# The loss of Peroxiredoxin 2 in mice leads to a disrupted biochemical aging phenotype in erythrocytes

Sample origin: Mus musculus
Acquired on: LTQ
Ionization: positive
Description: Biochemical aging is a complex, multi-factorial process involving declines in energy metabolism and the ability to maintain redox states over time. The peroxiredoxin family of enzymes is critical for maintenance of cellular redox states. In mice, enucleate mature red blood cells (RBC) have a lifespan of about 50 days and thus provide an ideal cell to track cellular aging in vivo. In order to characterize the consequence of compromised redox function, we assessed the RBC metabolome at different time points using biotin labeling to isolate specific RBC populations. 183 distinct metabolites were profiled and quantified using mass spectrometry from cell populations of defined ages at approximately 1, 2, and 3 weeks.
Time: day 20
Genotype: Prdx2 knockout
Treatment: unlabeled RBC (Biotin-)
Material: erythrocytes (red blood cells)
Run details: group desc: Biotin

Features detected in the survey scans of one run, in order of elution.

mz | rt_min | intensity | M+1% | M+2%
716.1 | 4.72 | 4.8e4 | - | -
573.5 | 4.72 | 3.1e4 | 50 | -
712.0 | 4.72 | 2.8e4 | - | -
578.5 | 4.72 | 2.6e4 | - | -
717.6 | 4.72 | 2.5e4 | - | -
343.3 | 4.72 | 2.0e4 | - | -
344.2 | 4.72 | 1.9e4 | - | -
714.2 | 4.72 | 1.4e4 | - | -
461.1 | 4.72 | 1.2e4 | - | -
361.2 | 4.72 | 1.1e4 | - | -
439.4 | 4.72 | 1.1e4 | - | -
585.3 | 4.73 | 8.5e4 | - | -
440.2 | 4.73 | 7.6e4 | - | -
445.3 | 4.73 | 4.8e4 | 26 | -
582.0 | 4.73 | 4.4e4 | - | -
566.1 | 4.73 | 2.2e4 | - | -
722.3 | 4.73 | 1.7e4 | - | -
719.0 | 4.73 | 1.5e4 | - | -
548.2 | 4.73 | 7.9e4 | - | -
738.2 | 4.73 | 7.2e4 | - | -
590.8 | 4.73 | 4.2e4 | - | -
728.4 | 4.73 | 3.8e4 | - | -
591.9 | 4.73 | 3.1e4 | - | -
733.7 | 4.73 | 3.1e4 | - | -
584.0 | 4.73 | 2.2e4 | - | -
725.2 | 4.73 | 2.1e4 | - | -
589.6 | 4.73 | 1.7e4 | - | -
455.0 | 4.73 | 1.4e4 | - | -
309.2 | 4.73 | 1.3e4 | - | -
347.3 | 4.73 | 1.2e4 | - | -
740.8 | 4.74 | 2.6e4 | - | -
601.6 | 4.74 | 2.4e4 | - | -
744.7 | 4.74 | 1.9e4 | 65 | -
745.4 | 4.74 | 1.9e4 | - | -
742.2 | 4.74 | 1.6e4 | - | -
740.0 | 4.74 | 1.5e4 | - | -
467.1 | 4.74 | 1.4e4 | 40 | -
721.1 | 4.74 | 1.3e4 | - | -
386.3 | 4.74 | 1.2e4 | - | -
749.2 | 4.75 | 7.4e4 | - | -
608.3 | 4.75 | 6.0e4 | 53 | -
489.3 | 4.75 | 5.3e4 | 37 | 15
601.2 | 4.75 | 5.0e4 | - | -
599.7 | 4.75 | 4.4e4 | - | -
751.4 | 4.75 | 4.3e4 | - | -
755.7 | 4.75 | 3.2e4 | - | -
598.1 | 4.75 | 3.0e4 | - | -
495.6 | 4.75 | 1.8e4 | - | -
760.2 | 4.75 | 8.7e4 | 50 | -
484.2 | 4.75 | 8.3e4 | 30 | -
410.8 | 4.75 | 5.0e4 | - | -
610.2 | 4.75 | 4.4e4 | - | -
606.7 | 4.75 | 4.3e4 | - | -
757.8 | 4.75 | 3.4e4 | 45 | -
767.0 | 4.75 | 3.0e4 | - | -
513.3 | 4.75 | 1.7e4 | 51 | -
754.4 | 4.75 | 1.6e4 | - | -
771.1 | 4.76 | 6.8e4 | - | -
626.0 | 4.76 | 5.3e4 | 36 | -
619.2 | 4.76 | 4.9e4 | - | -
773.7 | 4.76 | 3.8e4 | 70 | -
618.3 | 4.76 | 3.5e4 | - | -
522.5 | 4.76 | 2.0e4 | - | -
521.2 | 4.76 | 1.9e4 | - | -
779.1 | 4.76 | 1.5e4 | - | -
528.3 | 4.77 | 8.1e4 | - | -
527.6 | 4.77 | 6.4e4 | - | -
533.4 | 4.77 | 5.7e4 | - | -
534.5 | 4.77 | 5.4e4 | - | -
634.6 | 4.77 | 4.8e4 | - | -
529.3 | 4.77 | 4.6e4 | 32 | -
615.6 | 4.77 | 4.3e4 | - | -
788.8 | 4.77 | 3.7e4 | - | -
531.8 | 4.77 | 2.3e4 | - | -
805.2 | 4.77 | 8.1e4 | - | -
536.6 | 4.77 | 7.7e4 | - | -
804.2 | 4.77 | 6.4e4 | - | -
307.2 | 4.77 | 5.2e4 | - | -
812.6 | 4.77 | 3.3e4 | - | -
791.2 | 4.77 | 2.6e4 | - | -
526.4 | 4.77 | 2.0e4 | - | -
778.5 | 4.77 | 1.1e4 | - | -
188.1 | 4.78 | 8.6e4 | - | -
171.2 | 4.78 | 8.5e4 | - | -
810.9 | 4.78 | 7.1e4 | - | -
806.5 | 4.78 | 7.0e4 | - | -
653.1 | 4.78 | 6.1e4 | - | -
315.2 | 4.78 | 6.0e4 | - | -
645.3 | 4.78 | 5.8e4 | - | -
633.4 | 4.78 | 5.6e4 | - | -
546.7 | 4.78 | 5.2e4 | - | -
177.0 | 4.78 | 4.7e4 | - | -
525.1 | 4.78 | 3.2e4 | - | -
540.3 | 4.78 | 3.0e4 | - | -
193.2 | 4.78 | 3.0e4 | - | -
532.5 | 4.78 | 2.9e4 | - | -
308.2 | 4.78 | 2.1e4 | - | -
827.3 | 4.79 | 8.3e4 | - | -
650.5 | 4.79 | 7.7e4 | - | -
559.4 | 4.79 | 5.5e4 | - | -
813.4 | 4.79 | 5.0e4 | 32 | -
660.0 | 4.79 | 4.4e4 | - | -
538.1 | 4.79 | 2.8e4 | - | -
802.5 | 4.79 | 2.7e4 | - | -
222.1 | 4.79 | 2.0e4 | - | -
122.4 | 4.79 | 1.4e4 | - | -
838.4 | 4.79 | 8.8e4 | - | -
826.2 | 4.79 | 8.6e4 | - | -
654.3 | 4.79 | 8.1e4 | - | -
839.5 | 4.79 | 7.7e4 | - | -
651.2 | 4.79 | 7.7e4 | - | -
670.9 | 4.79 | 7.5e4 | - | -
562.4 | 4.79 | 6.7e4 | - | -
552.7 | 4.79 | 5.2e4 | - | -
553.9 | 4.79 | 4.1e4 | - | -
850.1 | 4.80 | 7.5e4 | 46 | -
561.6 | 4.80 | 7.3e4 | - | -
843.8 | 4.80 | 5.0e4 | - | -
560.1 | 4.80 | 4.6e4 | - | -
836.0 | 4.80 | 3.4e4 | - | -
266.3 | 4.80 | 3.3e4 | - | -
833.1 | 4.80 | 3.1e4 | - | -
841.4 | 4.80 | 2.0e4 | - | -
332.5 | 4.80 | 1.1e4 | - | -
577.4 | 4.81 | 8.7e4 | - | -
680.8 | 4.81 | 7.8e4 | - | -
861.7 | 4.81 | 7.6e4 | - | -
272.1 | 4.81 | 5.7e4 | - | -
588.9 | 4.81 | 5.7e4 | - | -
860.9 | 4.81 | 3.1e4 | - | -
312.6 | 4.81 | 1.9e4 | - | -
336.6 | 4.81 | 1.7e4 | - | -
881.1 | 4.81 | 9.0e4 | - | -
689.5 | 4.81 | 8.6e4 | - | -
584.6 | 4.81 | 8.0e4 | - | -
592.4 | 4.81 | 7.3e4 | - | -
694.9 | 4.81 | 6.9e4 | - | -
255.3 | 4.81 | 6.2e4 | - | -
277.2 | 4.81 | 3.1e4 | - | -
857.1 | 4.81 | 2.1e4 | - | -
868.2 | 4.81 | 2.0e4 | - | -
858.0 | 4.81 | 2.0e4 | - | -
382.2 | 4.81 | 1.9e4 | - | -
442.4 | 4.81 | 1.4e4 | - | -
965.6 | 4.81 | 1.3e4 | - | -
321.1 | 4.81 | 1.2e4 | - | -
703.9 | 4.82 | 8.9e4 | - | -
707.4 | 4.82 | 8.6e4 | - | -
724.0 | 4.82 | 8.2e4 | - | -
714.6 | 4.82 | 7.4e4 | - | -
722.4 | 4.82 | 7.1e4 | - | -
913.6 | 4.82 | 5.3e4 | - | -
898.6 | 4.82 | 5.2e4 | - | -
533.4 | 4.82 | 3.4e4 | - | -
878.3 | 4.82 | 3.4e4 | - | -
879.4 | 4.82 | 3.4e4 | - | -
897.6 | 4.82 | 3.1e4 | - | -
874.2 | 4.82 | 2.8e4 | - | -
433.3 | 4.82 | 2.7e4 | 28 | -
523.4 | 4.82 | 2.6e4 | - | -
470.1 | 4.82 | 2.1e4 | - | -
415.4 | 4.82 | 1.8e4 | - | -
407.2 | 4.82 | 1.7e4 | - | -
138.3 | 4.82 | 1.6e4 | - | -
376.2 | 4.82 | 1.4e4 | - | -
373.5 | 4.82 | 1.2e4 | - | -
925.2 | 4.83 | 8.7e4 | - | -
611.7 | 4.83 | 8.1e4 | - | -
914.4 | 4.83 | 7.2e4 | - | -
749.7 | 4.83 | 6.1e4 | - | -
519.4 | 4.83 | 5.7e4 | - | -
910.3 | 4.83 | 3.3e4 | - | -
921.5 | 4.83 | 3.2e4 | - | -
409.5 | 4.83 | 2.6e4 | - | -
300.0 | 4.83 | 1.8e4 | - | -
537.0 | 4.83 | 7.2e4 | - | -
742.2 | 4.83 | 7.1e4 | - | -
903.6 | 4.83 | 6.7e4 | - | -
936.1 | 4.83 | 5.7e4 | 78 | -
730.8 | 4.83 | 4.9e4 | - | -
607.8 | 4.83 | 4.4e4 | - | -
541.2 | 4.83 | 3.3e4 | - | -
522.9 | 4.83 | 2.8e4 | - | -
959.8 | 4.83 | 1.5e4 | - | -
513.2 | 4.83 | 1.4e4 | - | -
291.3 | 4.83 | 1.3e4 | - | -
550.0 | 4.84 | 8.4e4 | - | -
555.5 | 4.84 | 7.8e4 | - | -
759.9 | 4.84 | 6.9e4 | - | -
775.4 | 4.84 | 6.6e4 | - | -
542.9 | 4.84 | 6.3e4 | - | -
747.7 | 4.84 | 6.2e4 | - | -
540.3 | 4.84 | 3.6e4 | - | -
948.5 | 4.84 | 3.5e4 | - | -
250.2 | 4.84 | 3.2e4 | - | -
765.6 | 4.84 | 2.9e4 | - | -
282.3 | 4.84 | 2.9e4 | - | -
318.3 | 4.84 | 2.0e4 | - | -
356.4 | 4.84 | 1.1e4 | - | -
640.9 | 4.85 | 9.3e4 | - | -
